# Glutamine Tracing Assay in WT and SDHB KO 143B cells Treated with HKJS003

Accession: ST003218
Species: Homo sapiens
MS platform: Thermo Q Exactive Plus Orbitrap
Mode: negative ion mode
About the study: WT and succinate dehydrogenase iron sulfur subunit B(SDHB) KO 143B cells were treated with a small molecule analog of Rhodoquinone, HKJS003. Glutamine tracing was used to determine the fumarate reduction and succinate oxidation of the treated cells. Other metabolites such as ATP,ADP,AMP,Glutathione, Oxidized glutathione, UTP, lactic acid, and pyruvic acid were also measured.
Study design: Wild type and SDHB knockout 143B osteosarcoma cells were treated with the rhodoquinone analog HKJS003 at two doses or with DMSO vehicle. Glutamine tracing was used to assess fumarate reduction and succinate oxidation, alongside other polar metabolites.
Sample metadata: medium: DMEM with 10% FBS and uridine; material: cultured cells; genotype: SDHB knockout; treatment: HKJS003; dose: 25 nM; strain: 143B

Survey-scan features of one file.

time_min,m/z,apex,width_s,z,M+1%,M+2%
7.64,336.899,3.8e5,19,-,-,-
7.66,162.842,1.8e6,22,-,-,-
7.66,232.925,1.3e6,19,-,-,-
7.66,312.909,1.1e6,17,-,-,-
7.66,330.919,8.7e5,19,-,-,-
7.66,172.957,4.8e5,22,-,-,-
7.66,314.906,4.5e5,19,-,-,-
7.66,276.932,4.3e5,19,-,-,-
7.67,286.912,1.3e6,19,-,-,-
7.67,287.142,4.9e5,10,-,-,-
7.68,165.836,2.4e6,23,-,-,-
7.68,163.839,2.4e6,23,-,-,-
7.68,128.034,2.3e6,17,1,6,-
7.68,210.931,1.8e6,7,-,-,-
7.68,134.048,1.5e6,14,-,-,-
7.68,319.007,7.7e5,6,1,12,38
7.68,167.833,7.6e5,23,-,-,-
7.68,280.104,7.6e5,7,1,11,-
7.68,283.030,7.5e5,6,-,-,-
7.68,288.909,6.0e5,19,-,-,-
7.68,98.024,5.3e5,107,-,-,-
7.68,112.984,4.6e5,25,-,-,-
7.69,308.099,1.4e6,5,1,13,-
7.69,275.054,1.2e6,10,1,8,32
7.69,290.088,6.7e5,8,1,12,-
7.69,361.008,3.8e5,6,1,17,5
7.71,215.032,3.1e7,10,1,7,35
7.71,89.023,5.0e6,33,-,-,-
7.71,237.124,6.6e5,55,1,12,-
7.78,176.009,7.1e5,7,-,-,-
7.83,134.048,9.9e5,4,-,-,-
7.83,91.029,9.6e5,6,-,-,-
7.83,120.055,7.5e5,6,-,-,-
7.83,136.051,6.6e5,6,-,-,-
7.83,107.024,5.4e5,14,-,-,-
7.85,259.091,2.3e6,9,1,10,-
7.88,118.050,3.6e7,13,1,4,-
7.88,298.115,1.1e7,13,1,11,2
7.88,74.023,1.9e6,11,-,-,-
7.88,242.052,8.8e5,11,1,9,-
7.88,72.008,4.0e5,14,-,-,-
7.88,306.101,8.3e5,10,1,13,-
7.90,195.050,2.6e6,13,1,7,-
7.90,139.984,4.0e5,14,-,-,-
7.90,430.157,4.0e5,7,1,17,4
7.95,107.035,5.0e6,21,-,-,-
7.95,109.040,2.5e6,22,-,-,-
7.95,131.035,1.3e6,13,-,-,-
7.95,91.029,1.1e6,7,-,-,-
7.95,134.035,9.9e5,22,-,-,-
7.95,118.040,9.0e5,13,-,-,-
7.95,136.051,8.1e5,13,-,-,-
7.95,120.056,7.1e5,6,-,-,-
7.95,375.154,4.9e5,7,1,13,2
7.97,88.039,2.4e6,6,-,-,-
8.00,367.106,6.7e6,21,1,14,3
8.00,366.109,1.6e6,23,-,-,-
8.02,154.061,7.7e6,13,1,7,-
8.02,179.055,1.2e6,23,-,-,-
8.02,310.115,4.5e5,6,1,12,-
8.02,310.126,3.6e5,7,1,11,-
8.04,113.023,1.1e6,27,1,7,-
8.04,130.050,1.0e6,11,-,-,-
8.04,71.013,7.1e5,20,-,-,-
8.04,130.061,6.8e5,7,-,-,-
8.05,387.165,5.1e5,9,1,15,-
8.07,171.006,1.7e7,13,1,4,1
8.07,197.022,3.4e6,13,1,6,-
8.07,302.101,2.7e6,11,1,11,2
8.07,78.958,1.1e6,7,-,-,-
8.07,91.029,8.4e5,7,-,-,-
8.07,76.969,6.5e5,53,-,-,-
8.07,161.045,5.3e5,43,-,-,-
8.07,328.117,4.8e5,13,1,12,5
8.07,152.995,4.1e5,11,-,-,-
8.07,242.080,2.6e6,11,1,10,4
8.07,226.048,9.9e5,11,1,7,2
8.07,428.110,6.0e5,9,1,13,5
8.07,292.073,5.3e5,13,1,8,38
8.09,318.096,9.2e6,11,1,9,-
8.09,88.039,4.5e6,10,1,3,1
8.09,256.096,4.3e6,11,1,9,2
8.09,109.040,1.8e6,10,-,-,-
8.11,89.036,1.4e6,13,1,5,-
8.11,126.002,7.5e5,4,-,-,-
8.14,124.006,3.9e7,6,-,-,-
8.14,332.137,5.8e6,12,1,6,2
8.14,231.099,6.8e5,14,1,10,-
8.16,381.111,1.7e6,8,1,11,-
8.17,409.176,2.7e6,8,1,9,2
8.17,314.126,1.1e6,11,1,7,1
8.17,346.056,4.1e5,11,1,7,17
8.18,132.045,4.6e5,7,-,-,-
8.21,439.141,8.0e5,8,1,10,5
8.23,152.065,1.6e6,8,-,-,-
8.23,174.054,1.0e6,21,-,-,-
8.23,132.045,8.6e5,11,-,-,-
8.23,152.063,6.4e5,17,-,-,-
8.23,168.042,5.9e5,14,-,-,-
8.23,465.137,4.1e5,8,-,-,-
8.23,89.055,3.7e5,14,-,-,-
8.24,223.084,8.5e5,10,1,8,-
8.24,224.081,5.9e5,10,-,-,-
8.26,124.006,8.8e7,11,1,2,4
8.26,145.061,8.0e6,11,1,6,2
8.26,79.956,1.6e6,14,-,-,-
8.26,249.022,9.8e5,10,1,9,13
8.26,305.153,8.9e5,11,-,-,-
8.26,150.065,7.4e5,16,-,-,-
8.26,218.067,7.1e5,13,1,15,-
8.26,125.006,6.9e5,13,-,-,-
8.26,133.058,6.6e5,13,-,-,-
8.26,436.113,4.9e5,13,1,13,-
8.28,152.072,2.6e8,14,1,0,1
8.28,134.061,1.6e7,10,1,1,-
8.28,151.069,1.1e7,14,-,-,-
8.28,106.040,1.1e7,14,1,7,-
8.28,151.075,3.4e6,14,-,-,-
8.28,132.056,2.7e6,14,-,-,-
8.28,83.024,1.9e6,14,-,-,-
8.28,107.078,1.1e6,10,-,-,-
8.28,122.035,1.1e6,14,-,-,-
8.28,82.029,9.4e5,6,-,-,-
8.28,136.051,8.9e5,14,-,-,-
8.28,163.062,8.8e5,11,-,-,-
8.28,159.067,8.7e5,11,-,-,-
8.28,120.056,8.6e5,14,-,-,-
8.28,116.050,8.5e5,14,-,-,-
8.28,271.004,7.8e5,16,-,-,-
8.28,127.050,7.4e5,16,-,-,-
8.28,105.045,6.9e5,14,-,-,-
8.28,123.055,6.9e5,11,-,-,-
8.28,82.040,6.7e5,11,-,-,-
8.28,81.045,5.6e5,21,-,-,-
8.28,162.066,5.3e5,13,-,-,-
8.28,189.078,5.1e5,13,-,-,-
8.28,86.023,4.3e5,10,-,-,-
8.30,89.023,2.9e6,26,-,-,-
8.30,145.051,2.7e6,10,-,-,-
8.30,131.035,1.6e6,13,-,-,-
8.30,116.071,1.4e6,26,-,-,-
8.30,157.051,1.2e6,11,-,-,-
8.30,130.040,1.1e6,7,-,-,-
8.30,121.040,1.1e6,14,-,-,-
8.30,92.024,1.0e6,14,-,-,-
8.30,124.051,7.6e5,11,-,-,-
8.30,133.045,6.5e5,11,-,-,-
8.30,93.008,6.0e5,10,-,-,-
8.30,172.062,5.2e5,14,-,-,-
8.30,103.034,5.1e5,13,-,-,-
8.30,787.119,4.3e5,10,-,-,-
8.31,662.103,3.3e6,13,1,27,6
8.33,134.048,1.5e7,16,-,-,-
8.33,540.055,3.1e6,13,1,19,-
8.33,152.079,1.5e6,10,-,-,-
8.33,152.080,5.7e5,10,-,-,-
8.33,87.039,5.5e5,13,-,-,-
8.35,74.023,3.7e5,8,-,-,-
8.37,327.135,1.5e6,20,-,-,-
8.37,299.070,9.1e5,17,-,-,-
8.37,115.039,6.3e5,198,-,-,-
8.37,95.024,4.5e5,11,-,-,-
8.37,133.039,3.9e5,16,-,-,-
8.40,231.062,2.3e6,11,1,10,10
8.40,176.059,5.7e5,13,-,-,-
8.42,193.073,3.2e7,13,-,-,-
8.42,188.056,2.5e7,13,1,10,5
8.42,194.070,2.2e7,13,1,2,2
8.42,189.053,8.6e6,13,1,13,10
8.42,191.066,5.3e6,13,-,-,-
8.42,192.063,3.4e6,13,1,7,5
8.42,192.069,1.5e6,13,-,-,-
8.42,175.062,1.0e6,18,-,-,-
8.42,148.079,8.7e5,13,-,-,-
8.42,144.066,8.6e5,11,-,-,-
8.42,170.045,6.1e5,13,1,12,-
8.42,149.076,6.1e5,14,-,-,-
8.42,132.042,4.4e5,13,-,-,-
8.42,195.079,4.3e5,11,-,-,-
8.42,129.031,4.2e5,14,-,-,-
8.47,194.076,5.1e5,14,-,-,-
8.51,76.969,6.7e5,94,-,-,-
8.51,328.059,4.3e5,17,-,-,-
8.52,261.073,1.2e6,13,1,10,18
8.54,74.023,8.9e5,7,-,-,-
8.59,133.051,4.2e6,17,-,-,-
8.59,150.052,3.5e6,6,1,19,-
8.59,104.034,2.2e6,7,-,-,-
8.59,91.029,8.4e5,17,-,-,-
8.61,150.058,1.5e6,4,-,-,-
8.61,131.035,1.5e6,11,-,-,-
8.61,88.039,9.2e5,16,-,-,-
8.61,90.008,7.0e5,10,-,-,-
8.61,277.106,4.5e5,13,1,6,-
8.61,187.062,4.1e5,10,-,-,-
8.61,202.073,3.7e5,14,-,-,-
8.63,306.077,3.7e7,12,1,8,4
8.63,311.094,3.0e7,12,-,-,-
8.63,312.090,2.1e7,12,1,2,4
8.63,307.074,7.9e6,11,-,-,-
